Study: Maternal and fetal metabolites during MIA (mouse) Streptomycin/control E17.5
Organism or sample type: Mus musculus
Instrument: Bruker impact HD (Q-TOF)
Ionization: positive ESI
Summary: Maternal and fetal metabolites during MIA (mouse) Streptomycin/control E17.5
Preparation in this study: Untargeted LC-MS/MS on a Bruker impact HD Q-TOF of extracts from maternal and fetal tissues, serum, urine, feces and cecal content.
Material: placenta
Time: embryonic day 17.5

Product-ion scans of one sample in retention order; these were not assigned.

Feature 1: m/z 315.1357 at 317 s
mz, Relative
255.1107, 100
297.1228, 94
315.1341, 71
227.1186, 67
256.1189, 34
212.0973, 30
149.0615, 25
240.0918, 25
256.0013, 23
211.0885, 22
180.0842, 21
255.0762, 18
313.2218, 15
173.1027, 14
259.0305, 14
298.1261, 14
210.0922, 12
184.1375, 12

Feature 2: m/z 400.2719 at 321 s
mz, Relative
400.2687, 100
97.0660, 11
398.2210, 11
382.1874, 9
398.2565, 9
126.0426, 8
197.1533, 7
151.1529, 7
232.1232, 7
353.0874, 7
372.1104, 7
177.0761, 7
231.1579, 7
311.8682, 7
85.0576, 7
179.1379, 7
375.0609, 7
221.0953, 7

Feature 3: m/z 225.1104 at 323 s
mz, Relative
225.1104, 100
165.0556, 21
105.0685, 17
159.9672, 14
192.9093, 13
80.0188, 10
193.0795, 10
194.9588, 10
113.9704, 10
208.9787, 10
176.9357, 9
206.0852, 9
135.0232, 8
128.0620, 7
183.9506, 5

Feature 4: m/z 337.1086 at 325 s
mz, Relative
337.1039, 100
132.0171, 12
319.1874, 9
90.0643, 9
292.2124, 9
111.0047, 9
135.0098, 9
240.1000, 9
305.6660, 9
322.7704, 9
108.0779, 8
261.0360, 8
143.0667, 8
192.9614, 8
201.9542, 8
279.1240, 8
167.1348, 7
204.1004, 7

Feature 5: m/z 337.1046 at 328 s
mz, Relative
337.1067, 100
285.1466, 12
289.1706, 12
330.9347, 11
121.0195, 11
248.1286, 11
207.0921, 10
248.9539, 10
259.0215, 10
267.0472, 10
82.0764, 9
250.1832, 8
262.0583, 8
264.9343, 8
335.2192, 8
151.0815, 8
262.9163, 8
293.0938, 8

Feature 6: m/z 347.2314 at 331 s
mz, Relative
345.2036, 100
347.2351, 85
121.0640, 27
302.1819, 11
301.1800, 9
147.0847, 9
203.1406, 8
301.9592, 8
345.0724, 8
102.0591, 7
135.1199, 7
210.9411, 7
271.0620, 7
328.2027, 7
157.1040, 6
249.8979, 6
345.2843, 6
83.0844, 6

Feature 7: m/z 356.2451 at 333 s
mz, Relative
356.2432, 100
336.2402, 17
196.0170, 17
262.1413, 17
85.0286, 16
155.1157, 14
130.0802, 13
297.1755, 13
287.1621, 13
308.1723, 13
309.0563, 13
354.2525, 12
301.1871, 12
235.1331, 11
135.1172, 11
294.2445, 11
336.1756, 11
340.1965, 11

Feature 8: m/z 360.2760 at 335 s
mz, Relative
360.2750, 100
85.0307, 11
181.1595, 6
358.2603, 4
283.1985, 4
358.6945, 3
203.1411, 3
163.1443, 2
323.2610, 2
349.1946, 2
322.1599, 2
322.0797, 2
305.7047, 2
316.1611, 2
144.0972, 2
190.1247, 2
171.1151, 2
228.8829, 2

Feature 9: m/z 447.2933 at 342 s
mz, Relative
447.2941, 100
397.0270, 7
264.0544, 5
361.1850, 5
380.8453, 5
276.8491, 4
445.2409, 4
351.1124, 4
256.1273, 4
299.0857, 4
437.6661, 4
164.1026, 3
105.1086, 3
394.1970, 3
409.8926, 3
444.6822, 3
382.9370, 3
445.2102, 3

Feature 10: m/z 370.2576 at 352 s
mz, Relative
370.2581, 100
149.1350, 23
209.1533, 22
294.9454, 15
367.7179, 14
93.0760, 13
191.0383, 13
256.0070, 12
302.2247, 12
350.2221, 12
351.2082, 12
326.1190, 12
85.0312, 11
192.1526, 11
148.1187, 11
251.0990, 11
136.9212, 10
189.0308, 10

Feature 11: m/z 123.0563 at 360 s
mz, Relative
123.0566, 100
93.0196, 10
112.0316, 6

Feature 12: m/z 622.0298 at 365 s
mz, Relative
622.0300, 100
540.0091, 14
477.9929, 9
291.9436, 8
455.9871, 8
245.9451, 7
242.1373, 6
331.9546, 6
475.9915, 6
287.9443, 6
472.1654, 6
273.9476, 5
111.1200, 5
497.2719, 5
84.0789, 5
104.1108, 4
168.9840, 4
167.9444, 4

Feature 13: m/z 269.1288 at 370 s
mz, Relative
269.1281, 100
226.1096, 44
254.1046, 40
253.0980, 18
197.0996, 14
225.1021, 13
255.1078, 13
183.0941, 12
211.0920, 11
239.0826, 9
159.0981, 9
241.2733, 9
158.9081, 8
122.0624, 8
184.1110, 8
208.9633, 8
181.0927, 7
234.0820, 7

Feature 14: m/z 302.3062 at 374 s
mz, Relative
302.3101, 100
266.2878, 91
284.2942, 49
267.2851, 33
143.0899, 17
268.2159, 12
300.2857, 11
184.0717, 10
272.1395, 10
189.0350, 10
283.2083, 9
95.0517, 8
241.0032, 8
193.0948, 5
283.1750, 5
269.2786, 4

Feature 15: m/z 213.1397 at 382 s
mz, Relative
213.1381, 100
122.0797, 16
181.0625, 13
132.9640, 13
84.0169, 11
183.1440, 10
84.9613, 8
130.0683, 8
177.0049, 7
121.0748, 5
90.9502, 5

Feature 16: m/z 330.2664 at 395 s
mz, Relative
330.2632, 100
149.0600, 22
85.0273, 15
318.1340, 12
162.2082, 12
308.9542, 12
322.7462, 12
218.9715, 11
171.1029, 11
226.0983, 11
134.9241, 10
273.9550, 10
99.1158, 10
218.0873, 10
233.1177, 10
308.9988, 9
228.9941, 8
239.0765, 8

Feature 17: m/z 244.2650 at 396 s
mz, Relative
244.2663, 100
113.1311, 21
202.0076, 10
116.9895, 7
185.0507, 7
148.0029, 6
236.1221, 6

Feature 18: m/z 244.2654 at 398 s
mz, Relative
244.2622, 100
217.0017, 9
96.0903, 7
159.1219, 7
173.9715, 7
189.0607, 6
220.9094, 5
200.1025, 3

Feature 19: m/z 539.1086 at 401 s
mz, Relative
539.1119, 100
184.0749, 55
518.3249, 49
536.3258, 11
507.4999, 10
498.5004, 10
520.3333, 9
519.3203, 9
421.0873, 8
216.0602, 7
480.1023, 7
521.3596, 6
104.1071, 6
201.1611, 6
103.9492, 5
524.2892, 5
383.3340, 5
241.0062, 5

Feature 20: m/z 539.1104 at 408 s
mz, Relative
539.1124, 100
184.0714, 5
480.1046, 5
395.4875, 4
520.3340, 4
507.4907, 4
522.3640, 4
498.5233, 4
524.2799, 4
135.0837, 4
452.0831, 4
494.0742, 4
394.0778, 3
425.0779, 3
386.1560, 3
454.0897, 3
392.0870, 3
507.9940, 3

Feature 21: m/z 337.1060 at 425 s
mz, Relative
337.1042, 100
335.2233, 34
307.7602, 14
310.1563, 14
280.2725, 12
167.1119, 12
221.0449, 11
93.0692, 11
145.1070, 10
296.9611, 10
170.1524, 9
206.1069, 9
256.9971, 9
167.0875, 8
305.2012, 8
168.0819, 7
237.9863, 7
239.1215, 7

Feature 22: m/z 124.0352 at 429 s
mz, Relative
96.9590, 100
99.0272, 66
116.9761, 56
80.0498, 50

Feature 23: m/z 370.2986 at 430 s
mz, Relative
370.2935, 100
368.2828, 13
171.0640, 8
85.0298, 7
344.0092, 5
125.1271, 5
329.9399, 5
311.2162, 4
145.0459, 4
169.9266, 4
258.0052, 4
218.9481, 4
321.0241, 4
187.0253, 4
206.9796, 4
264.2294, 4
304.9841, 4
97.1032, 3

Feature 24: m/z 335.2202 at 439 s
mz, Relative
335.2179, 100
333.3187, 10
200.0016, 6
302.1056, 6
315.2053, 6
264.0312, 6
333.3669, 6
299.0747, 5
130.9097, 5
277.0201, 5
157.0104, 5
235.1292, 5
278.9413, 5
292.8470, 5
243.0712, 5
217.9882, 4
223.1297, 4
285.1725, 4

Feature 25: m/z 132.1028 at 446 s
mz, Relative
86.0978, 100
132.1022, 93
112.0294, 12
120.0250, 10
109.0186, 10
120.1122, 9

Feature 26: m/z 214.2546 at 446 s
mz, Relative
214.2543, 100
170.0515, 13
169.1179, 10
146.9994, 9
102.9455, 8
167.9463, 8
193.0247, 8
81.0701, 6
151.9349, 6
143.9994, 5
159.1118, 5
162.0500, 5
193.8338, 5
193.1491, 4
193.9933, 3

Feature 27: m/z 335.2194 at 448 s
mz, Relative
335.2199, 100
149.0593, 9
317.2198, 6
240.1046, 6
320.2276, 6
129.0293, 5
281.1899, 5
314.1428, 5
188.8773, 4
143.0732, 4
240.2034, 4
315.2131, 4
333.2106, 4
145.1001, 4
261.0083, 4
198.1031, 4
111.0974, 4
137.1316, 4

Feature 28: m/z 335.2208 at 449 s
mz, Relative
335.2193, 100
333.1929, 16
277.0284, 9
227.0039, 8
304.2093, 7
319.2810, 7
131.0381, 7
239.1065, 7
177.9192, 6
299.9586, 6
131.0010, 6
117.0668, 5
167.1450, 5
203.0028, 5
216.9808, 5
220.1059, 5
235.0429, 5
270.9655, 5

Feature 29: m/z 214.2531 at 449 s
mz, Relative
214.2523, 100
143.9921, 12
208.1276, 10
169.0972, 10
98.9788, 9
185.0227, 9
193.0077, 9
162.0062, 9
177.1290, 9
195.1364, 9
117.0697, 7
112.0301, 6
169.9462, 5

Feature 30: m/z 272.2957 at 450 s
mz, Relative
272.2958, 100
218.1548, 10
206.0785, 8
85.1072, 8
143.0381, 6
177.9976, 6
254.9760, 6
211.1562, 5
191.0364, 5
114.9774, 4
226.0617, 4
86.0986, 4
255.1804, 4
88.0741, 4
139.0366, 3
206.9463, 3
225.0371, 3

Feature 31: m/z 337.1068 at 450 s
mz, Relative
337.1036, 100
335.2181, 54
81.0715, 7
184.0699, 7
301.2169, 7
157.1366, 7
184.9875, 7
200.1786, 6
133.0660, 6
118.9216, 6
243.0543, 6
252.2028, 6
263.0052, 6
207.9929, 5
91.0480, 5
185.0803, 5
240.0991, 5
301.1122, 5

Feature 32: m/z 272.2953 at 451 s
mz, Relative
272.2930, 100
139.0356, 31
142.0146, 17
216.2568, 16
110.0300, 13
169.0546, 11
215.0767, 11
251.9406, 10
198.9301, 10
134.1099, 9
203.0260, 8
254.1590, 8
133.0626, 7
212.1338, 7
228.9645, 6
242.1879, 5

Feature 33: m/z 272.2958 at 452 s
mz, Relative
272.2936, 100
139.0307, 13
148.0389, 12
157.0512, 10
120.0271, 9
135.0854, 9
205.0555, 8
246.8370, 8
252.1401, 7
254.7429, 6
255.2538, 5
189.9996, 5
240.0045, 5
205.0764, 5
149.0151, 4
197.1151, 4
190.9865, 4
224.9741, 4

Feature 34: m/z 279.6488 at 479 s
mz, Relative
184.0741, 100
180.9575, 25
240.1028, 25
124.9996, 21
198.9688, 16
154.9460, 16
104.1067, 15
81.0716, 14
228.9786, 14
158.0420, 12
216.9785, 11
130.9980, 11
172.9522, 11
136.9320, 10
121.1000, 10
210.9667, 10
162.9481, 10
149.0129, 9

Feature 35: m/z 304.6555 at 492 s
mz, Relative
184.0739, 100
136.9294, 85
112.9914, 68
181.0306, 53
228.9802, 53
143.9850, 50
86.0992, 41
87.1006, 41
134.1073, 40
178.0483, 40
129.0680, 38
198.9644, 38
257.0281, 38
268.1393, 38
233.0884, 37
113.0592, 36
250.1513, 36
143.0901, 35

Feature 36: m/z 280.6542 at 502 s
mz, Relative
136.9299, 100
88.0390, 81
154.9417, 78
228.9753, 71
172.9510, 65
192.9594, 60
190.9611, 48
269.1365, 48
279.0957, 36
140.9339, 30
272.1471, 29
120.9189, 28
169.0891, 28
131.0911, 27
210.0553, 27
212.9822, 26
257.1363, 26
236.9409, 25

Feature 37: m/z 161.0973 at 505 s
mz, Relative
161.0986, 100
149.0413, 9
133.0609, 7
136.9542, 6
131.0458, 5

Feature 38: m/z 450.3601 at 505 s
mz, Relative
448.3419, 100
450.3562, 84
85.0284, 10
448.2829, 9
95.0873, 8
81.0693, 6
184.0821, 6
137.1314, 5
196.0265, 4
310.6696, 4
321.2089, 4
365.0757, 4
82.0730, 3
103.0370, 3
123.0381, 3
177.1270, 3
369.2112, 3
271.2342, 3

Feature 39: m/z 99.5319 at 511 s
mz, Relative
97.0101, 100
83.0837, 49

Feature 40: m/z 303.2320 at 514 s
mz, Relative
303.2315, 100
145.1024, 22
187.1129, 13
91.0526, 13
201.1279, 13
267.2161, 13
147.1189, 12
95.0866, 12
117.0698, 11
131.0847, 11
216.9827, 11
175.1163, 9
102.0574, 9
150.9828, 9
258.1077, 9
285.2283, 9
290.1830, 9
157.1030, 8

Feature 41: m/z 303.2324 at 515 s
mz, Relative
303.2296, 100
184.0775, 69
267.1259, 54
219.1364, 43
117.0734, 40
123.0822, 40
136.9333, 39
169.1015, 38
284.2561, 33
176.1589, 30
246.9863, 30
290.1619, 27
85.0664, 26
161.0725, 26
147.0786, 26
105.0456, 25
154.9398, 25
104.1105, 23

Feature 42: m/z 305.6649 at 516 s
mz, Relative
184.0713, 100
112.9915, 95
119.0859, 70
216.9774, 61
136.9315, 49
191.0840, 45
198.9583, 45
172.9516, 43
206.0697, 42
230.9980, 42
240.0949, 41
142.0799, 40
150.1344, 40
93.0731, 37
224.0997, 37
81.0733, 36
125.0014, 36
166.0622, 36

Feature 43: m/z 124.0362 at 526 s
mz, Relative
124.0397, 100
80.0478, 15

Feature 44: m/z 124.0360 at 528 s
mz, Relative
116.9735, 100
84.9615, 72
80.0485, 60
76.0167, 56

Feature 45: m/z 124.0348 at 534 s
mz, Relative
80.0521, 100
84.9588, 64

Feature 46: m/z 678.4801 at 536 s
mz, Relative
678.4806, 100
133.0860, 21
89.0595, 20
247.2066, 15
291.2296, 12
184.0732, 10
177.1126, 8
661.4427, 7
662.4520, 6
209.1199, 6
147.0837, 4
221.1388, 4
335.2620, 3
104.1093, 3
165.0916, 3
403.2393, 3
248.2155, 3
597.3331, 3

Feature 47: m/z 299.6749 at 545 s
mz, Relative
299.6750, 100
184.0762, 24
189.0409, 21
161.8028, 20
291.1518, 19
258.7123, 19
258.0483, 18
282.8169, 17
255.2182, 17
165.0326, 16
240.0984, 16
276.0814, 16
292.8501, 16
216.1028, 15
88.0416, 14
162.9497, 14
290.8705, 14
269.1021, 14

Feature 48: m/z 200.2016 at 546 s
mz, Relative
200.1993, 100
84.0796, 11
117.9580, 7
174.0932, 7
165.0087, 5
85.1036, 4
140.1253, 3
189.9475, 3
111.1196, 3

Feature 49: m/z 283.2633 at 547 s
mz, Relative
86.0973, 100
240.2649, 77
104.1079, 64
142.0599, 61
113.1002, 57
163.0311, 55
116.9760, 52
247.0000, 52
135.1187, 50
178.0538, 50
248.2536, 48
274.1183, 48
109.1049, 46
216.9827, 46
218.0854, 46
225.1072, 46
225.2224, 46
167.0466, 45

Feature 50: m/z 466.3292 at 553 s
mz, Relative
466.3301, 100
294.3156, 21
312.3261, 8
295.3188, 6
155.0144, 4
392.2920, 3
448.3147, 2
183.0417, 2
463.3482, 2
423.2818, 2
294.2609, 1
464.3056, 1
449.3219, 1
464.3562, 1
463.3112, 1
313.3228, 1
142.0209, 1
296.3305, 1

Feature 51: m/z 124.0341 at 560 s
mz, Relative
115.9649, 100
121.0174, 90
102.9579, 87
80.0481, 73
102.9720, 60

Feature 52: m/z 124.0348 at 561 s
mz, Relative
80.0501, 100
81.0548, 64
116.9733, 36

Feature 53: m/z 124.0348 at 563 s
mz, Relative
114.9517, 100

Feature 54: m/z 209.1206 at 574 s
mz, Relative
209.1215, 100
149.0123, 21
162.0051, 16
93.0699, 12
172.1014, 9
167.0183, 8
120.9877, 6
185.9944, 6
193.1158, 5
131.0025, 5
201.1603, 5
143.0851, 5
181.1110, 5
186.1140, 5
163.1519, 4
190.1078, 4
98.9764, 4
168.9984, 4

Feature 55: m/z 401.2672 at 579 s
mz, Relative
399.3098, 100
401.2690, 93
399.2599, 8
337.2055, 8
187.1109, 6
338.2070, 5
342.1860, 5
242.9646, 4
341.1763, 4
322.3051, 4
125.0005, 4
388.7682, 4
263.2370, 4
191.1391, 3
355.1253, 3
361.1458, 3
361.2064, 3
398.1739, 3

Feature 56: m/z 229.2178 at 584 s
mz, Relative
229.2176, 100
89.0610, 20
139.1193, 17
221.1488, 14
125.0968, 13
95.0879, 12
187.9872, 12
81.0652, 11
159.1423, 11
164.9636, 11
201.0754, 11
186.9391, 10
205.9954, 10
85.1035, 10
186.9577, 10
105.9373, 10
129.9707, 10
99.1161, 8

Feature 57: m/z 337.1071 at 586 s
mz, Relative
337.1044, 100
335.1507, 32
219.0329, 23
335.1933, 19
229.0424, 18
239.0586, 18
185.0133, 14
191.0071, 14
317.1797, 13
119.0913, 13
280.9376, 13
169.0103, 12
222.0351, 12
209.0488, 12
116.0406, 11
165.0228, 11
176.9817, 11
201.0237, 11

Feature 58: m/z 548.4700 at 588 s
mz, Relative
548.4665, 100
219.1761, 63
270.2782, 48
220.1785, 20
271.2874, 9
305.2126, 7
288.2980, 5
527.9837, 4
435.2643, 4
221.1806, 4
270.2201, 4
203.1361, 4
272.2788, 3
85.1044, 3
184.0499, 3
381.7590, 3
504.9855, 3
527.5085, 3

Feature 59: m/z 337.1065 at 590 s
mz, Relative
337.1038, 100
335.2549, 16
278.2513, 14
210.1310, 10
272.1084, 10
311.3863, 10
279.8715, 9
168.8681, 8
178.9742, 7
228.1056, 7
335.1538, 6
326.9050, 6
274.8201, 6
279.2429, 6
250.9108, 4

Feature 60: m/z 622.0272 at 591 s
mz, Relative
622.0262, 100
540.0065, 11
184.0738, 11
558.0220, 11
619.3743, 10
455.9853, 8
331.9596, 8
248.9220, 7
246.9159, 7
102.0570, 6
620.3762, 6
413.9774, 6
283.0092, 5
310.9151, 5
477.9834, 5
339.1049, 5
509.7840, 5
439.0303, 5

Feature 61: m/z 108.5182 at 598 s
mz, Relative
108.5199, 100
98.0159, 46
95.5108, 20
99.5155, 18
97.5151, 11
98.5173, 9

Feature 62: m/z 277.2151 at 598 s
mz, Relative
277.2183, 100
166.0917, 71
151.0663, 29
153.9387, 28
228.9270, 27
151.0436, 22
210.1266, 20
229.9722, 20
175.9074, 19
136.0839, 18
192.9059, 18
212.9324, 17
218.9245, 17
149.0224, 16
174.9016, 16
121.0911, 15
233.9236, 15
246.9229, 15

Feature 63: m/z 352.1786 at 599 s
mz, Relative
329.1633, 100
184.0741, 96
331.1556, 57
265.2760, 32
174.9904, 29
189.0074, 26
185.0146, 25
203.0222, 25
350.2158, 25
190.9980, 25
231.0495, 25
343.2682, 24
264.2696, 23
169.0197, 21
311.1415, 21
217.0419, 20
342.2871, 19
199.0013, 18

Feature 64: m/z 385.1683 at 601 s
mz, Relative
385.1699, 100
229.0390, 47
237.0406, 46
189.0085, 45
289.0813, 44
191.0026, 43
140.9838, 39
191.0206, 39
153.9939, 38
195.0325, 37
201.0093, 33
213.0181, 32
243.0530, 27
383.1531, 26
247.0674, 26
207.0193, 26
169.0143, 24
219.0442, 24

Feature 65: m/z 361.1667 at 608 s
mz, Relative
361.1669, 100
223.0272, 28
174.9933, 28
211.0260, 23
225.0450, 23
201.0008, 22
157.0152, 22
229.0348, 21
189.0074, 21
143.0022, 19
263.0573, 18
203.0206, 18
207.0695, 17
140.9862, 17
209.0112, 15
241.0424, 14
265.0690, 14
205.0195, 13

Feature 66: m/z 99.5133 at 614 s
mz, Relative
98.0073, 100
97.0086, 70
88.0079, 67
78.9985, 50

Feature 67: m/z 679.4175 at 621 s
mz, Relative
679.4191, 100
184.0746, 19
677.3920, 4
219.1750, 3
210.9897, 2
495.4174, 2
380.2700, 2
350.3058, 2
324.1896, 2
380.7753, 2
220.1838, 1
264.2812, 1
267.1270, 1
676.4577, 1
280.2665, 1
472.2468, 1
676.3992, 1
325.1911, 1

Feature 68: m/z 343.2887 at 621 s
mz, Relative
184.0745, 100
264.2715, 71
343.2839, 23
256.2662, 15
188.0828, 11
109.0882, 9
177.8954, 9
341.2313, 9
266.2364, 9
265.2746, 8
240.2276, 8
185.0790, 7
322.6785, 7
257.2641, 6
192.0264, 6
305.1761, 6
314.1372, 6
341.2635, 6

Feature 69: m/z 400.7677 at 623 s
mz, Relative
184.0737, 100
389.2617, 44
337.2052, 34
389.7578, 31
380.7487, 27
371.2500, 23
390.2590, 21
381.2503, 21
258.0067, 20
380.2538, 18
399.2589, 17
339.2161, 16
331.2135, 15
391.2504, 14
371.7473, 13
390.7567, 11
388.2243, 9
398.2650, 9

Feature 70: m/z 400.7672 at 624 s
mz, Relative
389.2589, 100
184.0733, 47
389.7599, 39
390.7578, 25
380.2577, 18
390.2555, 15
337.2041, 15
380.7469, 11
378.7527, 9
339.2194, 9
400.7643, 8
399.2656, 8
387.7708, 8
371.2525, 8
381.2515, 8
371.2316, 7
388.2571, 7
391.2538, 5

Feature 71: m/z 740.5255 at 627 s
mz, Relative
599.5052, 100
184.0753, 93
740.5167, 56
600.5065, 48
313.2712, 25
185.0771, 19
736.5836, 18
203.1768, 13
737.5815, 12
738.5665, 9
599.3859, 8
601.5062, 8
105.0712, 7
600.4328, 6
725.5496, 6
542.4943, 6
157.1269, 6
146.9881, 6

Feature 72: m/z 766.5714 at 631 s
mz, Relative
184.0736, 100
766.5788, 28
185.0798, 10
763.5980, 10
762.5948, 9
125.0013, 4

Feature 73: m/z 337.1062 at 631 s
mz, Relative
337.1100, 100
152.8596, 16
137.0598, 13
323.8244, 12
305.7047, 11
335.2199, 8
335.2774, 7
214.8708, 5
335.3493, 5
215.2328, 5

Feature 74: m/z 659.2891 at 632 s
mz, Relative
659.2885, 100
291.2108, 5
265.0590, 5
639.3062, 5
316.2766, 4
382.7392, 4
351.2221, 4
339.0326, 4
641.3350, 4
504.3278, 4
657.0944, 4
657.2480, 4
657.3980, 4
252.2574, 3
584.5309, 3
163.0143, 3
195.0325, 3
503.2587, 3
